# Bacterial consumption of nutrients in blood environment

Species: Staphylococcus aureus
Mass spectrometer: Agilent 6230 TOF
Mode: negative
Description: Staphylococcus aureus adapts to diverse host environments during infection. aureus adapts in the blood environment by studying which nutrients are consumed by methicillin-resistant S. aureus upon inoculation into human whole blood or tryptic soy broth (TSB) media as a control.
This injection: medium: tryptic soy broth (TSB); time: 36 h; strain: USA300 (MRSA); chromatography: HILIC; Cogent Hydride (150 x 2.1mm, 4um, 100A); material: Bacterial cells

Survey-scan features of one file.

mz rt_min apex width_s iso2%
898.349 10.94 6.8e3 6 -
694.295 10.94 6.8e3 6 -
764.214 10.94 6.1e3 6 -
1161.626 10.94 5.9e3 4 -
686.261 10.97 9.2e3 7 -
697.240 10.97 9.0e3 8 -
634.353 10.97 6.3e3 7 -
686.752 10.97 5.8e3 8 -
291.121 10.99 2.2e4 7 -
369.137 10.99 1.7e4 6 -
493.242 10.99 9.7e3 7 -
1021.587 10.99 7.9e3 15 -
422.168 11.01 1.5e4 23 -
500.184 11.01 1.3e4 12 -
571.130 11.01 9.1e3 7 -
111.857 11.01 8.2e3 12 -
298.050 11.01 7.7e3 29 -
424.167 11.01 6.8e3 26 -
567.000 11.01 5.9e3 45 -
140.985 11.02 3.0e4 106 -
335.061 11.02 2.0e4 99 -
431.024 11.02 1.1e4 102 -
509.040 11.02 8.6e3 38 -
756.269 11.02 6.9e3 5 -
172.940 11.04 3.3e4 28 -
136.864 11.04 3.2e4 24 -
119.946 11.04 2.1e4 37 -
238.930 11.04 1.0e4 92 -
357.131 11.04 7.8e3 24 -
104.953 11.06 2.7e4 99 -
651.345 11.06 2.5e4 6 -
363.037 11.06 1.5e4 102 -
306.918 11.06 7.7e3 94 -
476.193 11.06 6.2e3 32 -
357.041 11.07 1.5e4 104 -
98.957 11.07 9.5e3 83 -
499.010 11.07 9.0e3 99 -
316.947 11.07 8.5e3 94 -
365.035 11.07 6.7e3 29 -
488.984 11.07 5.9e3 36 -
164.946 11.09 2.7e4 87 -
154.972 11.09 1.6e4 97 -
499.172 11.11 1.1e4 70 -
555.132 11.11 7.1e3 22 -
414.998 11.11 6.0e3 23 -
441.053 11.12 1.2e4 107 -
121.943 11.12 8.3e3 26 -
209.972 11.12 7.9e3 81 -
550.262 11.14 4.5e4 5 8
958.971 11.14 2.8e4 142 -
479.224 11.14 1.2e4 6 -
681.358 11.14 7.6e3 4 -
130.956 11.16 1.9e4 79 -
629.260 11.16 1.7e4 6 -
351.098 11.16 1.4e4 8 -
651.243 11.16 8.2e3 7 -
315.129 11.16 7.7e3 7 -
103.975 11.16 7.7e3 28 -
553.234 11.16 6.1e3 8 -
667.340 11.17 1.4e4 5 -
547.119 11.17 1.0e4 5 -
126.954 11.17 7.4e3 23 -
232.934 11.17 6.9e3 90 -
265.146 11.19 8.4e3 6 -
430.229 11.19 5.8e3 8 -
266.144 11.21 2.2e4 7 -
466.269 11.21 1.4e4 6 -
291.166 11.21 8.2e3 4 -
357.134 11.22 6.9e3 8 -
547.239 11.26 2.2e4 5 -
549.238 11.26 1.0e4 5 -
351.086 11.26 9.5e3 7 -
744.337 11.26 7.9e3 5 -
548.235 11.26 7.4e3 7 -
397.081 11.27 1.6e4 6 -
245.124 11.29 1.3e4 4 -
703.352 11.29 1.2e4 5 -
463.197 11.29 1.1e4 6 -
1066.465 11.29 5.9e3 6 -
1044.480 11.29 5.8e3 4 -
487.199 11.31 6.7e3 4 -
290.109 11.32 3.2e4 5 -
228.116 11.32 1.7e4 5 -
267.106 11.32 9.1e3 6 -
285.073 11.32 8.2e3 6 -
354.091 11.32 7.5e3 6 -
293.101 11.34 3.7e4 8 -
352.092 11.34 2.2e4 7 -
260.123 11.34 1.2e4 9 -
312.098 11.34 8.5e3 4 -
430.109 11.34 7.5e3 7 -
316.114 11.36 3.3e4 8 -
495.227 11.36 2.8e4 7 -
257.124 11.36 2.2e4 9 -
335.154 11.36 1.7e4 9 -
382.178 11.36 1.6e4 8 -
501.248 11.36 1.5e4 5 -
554.217 11.36 1.4e4 5 -
274.138 11.36 6.6e3 5 -
375.151 11.37 3.9e4 4 -
